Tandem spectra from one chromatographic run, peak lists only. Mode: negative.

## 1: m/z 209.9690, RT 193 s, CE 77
61.988:999 124.991:75

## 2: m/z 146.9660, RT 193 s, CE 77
45.993:34 61.988:999

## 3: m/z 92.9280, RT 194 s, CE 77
81.103:6 81.951:6 92.928:999

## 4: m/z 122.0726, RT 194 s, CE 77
46.002:118 61.988:508 75.064:365 79.957:273 94.981:126 122.073:999

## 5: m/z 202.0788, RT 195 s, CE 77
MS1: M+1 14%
59.014:999 61.988:41 85.030:33 108.902:114 115.921:34 121.030:83 137.941:49 144.870:593 158.061:92 159.034:36

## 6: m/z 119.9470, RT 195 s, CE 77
45.993:31 61.988:999 79.957:53 119.947:55

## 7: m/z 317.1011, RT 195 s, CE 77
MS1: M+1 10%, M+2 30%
59.014:431 61.988:999 70.946:458 92.928:753 94.925:920 119.947:400 124.992:578 152.884:324 180.131:323 232.924:410

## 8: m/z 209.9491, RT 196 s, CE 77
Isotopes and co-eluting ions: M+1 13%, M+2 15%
61.988:999 209.949:306

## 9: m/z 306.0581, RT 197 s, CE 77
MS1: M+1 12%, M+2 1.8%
61.988:999

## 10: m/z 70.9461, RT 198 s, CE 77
41.003:108 43.019:38 53.790:25 70.946:999

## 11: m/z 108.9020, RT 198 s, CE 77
51.949:39 82.904:39 108.902:999

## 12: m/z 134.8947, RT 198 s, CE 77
65.015:5 66.010:17 93.021:5 99.926:118 109.942:29 134.895:999

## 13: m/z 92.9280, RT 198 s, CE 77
92.928:999 93.010:19

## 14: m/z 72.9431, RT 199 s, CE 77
42.298:38 43.249:31 44.653:37 44.998:236 51.953:38 70.966:37 72.943:999

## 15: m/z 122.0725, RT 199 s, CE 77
41.999:16 46.002:119 61.988:194 75.064:435 79.957:283 94.030:12 94.981:134 120.057:9 122.073:999

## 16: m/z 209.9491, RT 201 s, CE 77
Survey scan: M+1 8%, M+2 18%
61.988:999 209.949:266

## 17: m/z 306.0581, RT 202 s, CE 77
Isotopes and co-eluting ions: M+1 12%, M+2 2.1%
61.988:999

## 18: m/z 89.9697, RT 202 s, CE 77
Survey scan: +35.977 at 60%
43.024:681 44.022:999 72.943:927

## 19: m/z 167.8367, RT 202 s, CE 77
66.010:23 97.982:28 124.993:21 132.868:999 167.836:204

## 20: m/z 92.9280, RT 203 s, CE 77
65.015:10 92.928:999

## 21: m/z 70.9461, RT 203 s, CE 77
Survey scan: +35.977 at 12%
41.003:46 43.390:20 45.730:18 46.568:23 47.661:20 48.297:20 58.193:20 62.855:21 70.946:999

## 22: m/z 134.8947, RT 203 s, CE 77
66.010:14 92.025:5 99.926:130 108.040:6 109.942:12 134.895:999

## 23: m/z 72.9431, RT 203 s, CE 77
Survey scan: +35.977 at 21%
40.760:31 41.503:31 41.637:35 43.211:31 44.998:219 45.086:29 47.390:35 52.218:35 72.943:999

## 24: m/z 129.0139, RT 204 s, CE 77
41.999:270 45.993:999 50.050:211 57.026:237 57.035:212 60.009:810 69.976:196 83.900:212 97.073:209

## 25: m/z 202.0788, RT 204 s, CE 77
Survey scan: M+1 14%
47.049:191 59.014:532 65.991:200 66.010:207 68.971:225 92.928:315 94.925:999 96.922:350 110.866:190

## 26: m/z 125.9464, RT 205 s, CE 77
41.015:216 41.999:259 43.983:122 47.994:111 52.060:95 70.946:418 72.943:999 95.952:174 111.023:105

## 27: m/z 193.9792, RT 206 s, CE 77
47.069:24 48.003:22 49.960:21 70.946:999 85.041:68 87.973:319 97.041:41 127.947:28 139.052:44 150.056:41 158.846:27 175.194:26

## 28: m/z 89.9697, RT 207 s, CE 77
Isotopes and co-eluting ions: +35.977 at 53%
42.007:427 42.045:337 43.019:511 44.022:550 51.911:350 72.943:999

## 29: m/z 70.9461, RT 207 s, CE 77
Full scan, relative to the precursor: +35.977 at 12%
41.003:45 41.473:18 42.665:18 48.366:19 49.065:17 58.894:20 66.164:20 70.946:999

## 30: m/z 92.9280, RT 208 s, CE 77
65.015:13 92.928:999

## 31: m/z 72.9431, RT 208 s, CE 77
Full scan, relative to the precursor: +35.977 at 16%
41.981:30 42.142:26 42.580:30 44.998:205 45.712:34 54.784:29 55.186:28 72.943:999

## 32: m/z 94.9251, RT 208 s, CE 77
76.970:15 79.957:19 94.925:999

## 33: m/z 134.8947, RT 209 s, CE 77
61.988:6 65.015:11 66.010:20 90.869:6 92.025:7 99.926:124 108.040:19 109.942:11 134.895:999

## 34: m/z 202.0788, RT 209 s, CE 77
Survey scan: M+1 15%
50.178:444 53.522:531 55.461:477 59.014:852 60.377:472 65.085:420 66.560:442 74.690:480 89.384:452 93.633:550 94.925:999 130.285:454 153.557:530 169.593:491

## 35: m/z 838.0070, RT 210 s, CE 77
87.973:337 89.970:301 123.949:341 125.946:340 127.944:122 140.976:888 142.973:999 144.970:287 193.979:338 195.976:517 197.973:199 246.982:124 248.980:212 250.976:152 301.983:290 302.981:131 303.980:237 354.985:113 355.984:122 356.982:173 407.988:140 409.986:301 410.983:118 411.983:174 435.488:178 436.487:188 437.486:159 460.992:163 461.990:204 462.989:406 463.988:253 464.987:299 489.492:133 490.490:162 491.488:144 515.992:114

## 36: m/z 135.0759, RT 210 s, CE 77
65.015:109 66.010:121 72.963:47 92.025:176 99.926:999 100.926:72 106.077:51 108.033:48 108.040:133 108.045:49 109.942:248 122.981:65 135.076:700

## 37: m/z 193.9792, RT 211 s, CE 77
48.947:34 53.918:38 70.946:999 87.973:314 110.036:39 158.091:29 166.063:53 178.115:32

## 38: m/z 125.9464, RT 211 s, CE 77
41.015:368 41.999:346 65.999:200 70.946:670 72.943:999 94.931:138 95.952:171 117.062:127

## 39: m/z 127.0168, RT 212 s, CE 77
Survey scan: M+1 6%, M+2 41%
41.999:999 72.943:409 100.004:493 123.031:401 127.016:771

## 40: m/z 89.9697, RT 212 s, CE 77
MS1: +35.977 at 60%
43.019:396 44.022:999 45.992:268 72.943:709

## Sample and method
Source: Mus musculus
Instrument: Thermo orbitrap exploris 240
Genotype: MBC knockout
Time: 24 h
Treatment: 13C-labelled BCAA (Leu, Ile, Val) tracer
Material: differentiated brown adipocytes
This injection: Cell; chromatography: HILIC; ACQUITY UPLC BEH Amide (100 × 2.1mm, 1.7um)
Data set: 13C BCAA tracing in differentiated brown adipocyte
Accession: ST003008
